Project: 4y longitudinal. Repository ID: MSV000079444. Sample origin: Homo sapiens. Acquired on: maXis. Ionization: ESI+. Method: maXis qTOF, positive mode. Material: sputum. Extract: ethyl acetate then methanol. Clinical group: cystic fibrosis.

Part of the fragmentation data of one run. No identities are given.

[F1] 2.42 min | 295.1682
119.040	71
119.055	53
136.075	85
147.046	84
158.932	79
171.020	53
178.904	52
189.080	57
239.942	61
240.976	52
242.923	60
260.932	57
269.926	100
278.903	74

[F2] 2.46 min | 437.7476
127.087	51
128.088	11
155.083	100
156.087	14
244.135	15
252.137	12
283.179	25
312.187	22
325.926	10
329.938	10
347.188	13
347.807	21
360.705	28
380.232	13

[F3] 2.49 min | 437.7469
127.087	92
155.082	100
156.079	13
167.118	16
223.112	15
244.130	25
252.135	29
283.178	12
312.184	29
312.684	16
327.891	11
349.187	13
360.712	39
380.234	31

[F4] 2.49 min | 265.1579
103.054	18
104.061	11
120.082	100
121.084	16
129.100	10
140.003	10
152.955	14
154.895	9
156.952	10
177.904	10
187.047	10
226.893	10
234.955	14
237.915	10

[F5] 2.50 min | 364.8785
131.084	60
171.079	70
199.114	97
231.888	64
244.169	100
254.123	58
258.133	56
271.105	58
293.061	56
294.906	60
305.861	60
307.867	77
323.877	89
328.886	60

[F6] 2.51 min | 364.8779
141.106	66
199.112	65
202.086	46
227.104	89
244.167	100
252.135	63
283.140	48
290.088	49
303.136	49
305.862	84
308.377	50
329.096	48
337.876	46
357.716	45

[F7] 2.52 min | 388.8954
136.082	35
152.952	57
162.083	35
215.139	37
255.085	37
258.884	35
290.902	42
292.905	47
294.905	100
314.843	36
338.147	43
343.379	44
359.252	36
372.920	37

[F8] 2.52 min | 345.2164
129.070	54
136.075	56
143.997	54
187.146	100
188.151	60
212.117	43
228.126	42
231.106	42
251.046	49
261.914	46
263.853	44
298.896	49
307.898	50
322.936	83

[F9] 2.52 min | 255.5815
110.073	35
120.082	28
165.903	27
191.942	28
192.961	29
193.053	28
200.936	45
213.924	27
218.938	43
231.037	27
234.943	36
236.953	100
241.053	25
253.956	33

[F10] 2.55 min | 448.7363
127.087	100
147.077	35
155.082	61
171.082	36
204.144	67
217.085	37
244.127	52
245.076	78
271.925	56
316.112	43
349.208	41
362.869	37
371.721	37
422.831	39

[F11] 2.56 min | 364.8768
129.104	42
131.082	15
141.103	11
147.113	21
169.099	24
180.114	12
199.110	39
200.140	14
226.157	19
227.105	29
227.142	15
244.168	100
297.193	17
315.204	17

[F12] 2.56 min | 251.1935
125.994	25
129.103	100
130.090	40
170.965	29
177.919	24
185.924	29
197.160	34
198.930	24
204.949	26
207.938	28
216.939	30
230.936	44
234.945	61
242.933	27

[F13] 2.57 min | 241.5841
115.968	47
132.061	48
137.981	49
138.025	49
162.940	48
168.078	45
173.074	45
177.006	77
193.141	45
199.906	49
200.078	48
206.917	100
208.938	56
239.936	50

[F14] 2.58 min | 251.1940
111.093	21
129.103	100
130.090	17
155.925	14
162.945	13
197.165	27
200.951	21
212.918	22
213.926	14
214.197	18
224.172	21
225.163	16
234.946	17
243.174	13

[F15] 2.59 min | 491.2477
129.102	37
195.081	29
226.127	50
230.114	100
240.121	35
249.140	42
261.147	33
297.161	36
328.220	29
337.180	34
345.692	34
346.194	30
399.162	34
479.239	40

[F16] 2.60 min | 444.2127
129.103	84
133.061	91
159.074	100
267.102	60
271.043	77
276.784	59
278.990	65
301.713	62
306.137	58
341.144	81
349.859	66
356.874	59
364.132	77
395.255	63

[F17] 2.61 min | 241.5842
98.097	42
113.014	40
118.063	40
129.101	100
130.092	42
134.950	40
140.050	43
156.074	63
165.027	40
173.984	40
174.071	40
178.976	41
182.072	41
229.065	40

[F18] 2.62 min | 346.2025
122.073	33
129.101	100
167.053	34
173.128	39
183.117	30
201.124	36
227.113	29
229.119	51
251.033	36
259.773	34
278.953	30
314.100	29
318.869	29
327.203	29

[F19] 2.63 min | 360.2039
129.102	100
131.082	41
147.113	60
167.081	61
169.099	81
185.093	82
209.088	47
213.090	58
214.090	42
226.154	36
244.167	69
269.910	36
297.162	35
338.910	40

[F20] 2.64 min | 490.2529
128.111	23
129.101	36
169.061	23
195.083	31
201.084	28
230.116	100
243.136	26
244.166	29
261.150	24
273.147	26
310.137	26
358.157	23
359.160	21
423.666	24

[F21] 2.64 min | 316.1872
113.073	46
115.084	47
120.081	87
129.103	100
130.084	38
136.076	49
167.097	53
185.055	41
188.072	76
201.123	41
228.130	38
240.096	38
257.203	77
296.915	61

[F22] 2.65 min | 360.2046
129.102	89
141.104	29
169.099	28
185.094	51
213.092	31
213.122	16
244.168	100
245.173	16
284.128	16
289.180	17
297.194	16
315.207	21
338.914	26
341.712	16

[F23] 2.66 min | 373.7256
110.069	39
113.071	39
127.088	67
129.104	74
131.082	45
159.076	56
187.144	72
226.156	39
230.114	54
248.160	100
254.149	44
283.179	43
356.894	35
358.215	34

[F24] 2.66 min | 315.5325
110.074	36
120.079	24
129.103	100
130.088	61
136.074	22
147.113	23
148.118	20
157.137	23
185.057	36
187.115	20
195.111	24
197.130	28
270.077	18
278.910	21

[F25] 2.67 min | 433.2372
126.056	35
129.100	49
132.102	38
166.057	34
201.122	32
228.137	100
229.119	58
229.156	69
244.131	45
246.148	62
265.123	36
315.166	52
394.215	36
400.272	33

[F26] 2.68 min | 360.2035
110.071	47
120.079	29
129.104	100
130.106	26
136.076	24
147.117	21
157.097	27
184.113	19
189.094	26
223.111	22
244.170	33
258.178	22
284.126	24
284.173	21

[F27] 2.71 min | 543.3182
129.102	52
130.092	23
147.116	26
155.082	40
197.132	17
230.154	28
248.165	36
249.166	30
296.165	21
319.198	21
351.208	19
425.159	17
498.684	18
543.320	100

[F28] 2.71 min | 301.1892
102.056	20
110.072	26
112.085	20
120.082	26
129.102	80
136.080	32
139.089	20
195.080	34
196.084	23
200.151	26
213.091	30
240.138	24
272.136	100
289.170	22

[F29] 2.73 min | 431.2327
110.075	25
129.103	47
141.103	100
159.111	25
169.099	30
187.107	39
217.121	34
227.108	30
228.137	49
229.157	36
293.092	28
311.177	26
374.715	42
395.718	36

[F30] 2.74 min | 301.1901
110.073	46
120.081	35
129.104	100
130.087	28
136.075	20
198.023	23
241.053	26
243.130	25
253.920	19
260.907	19
272.134	32
279.945	20
280.168	19
289.161	19
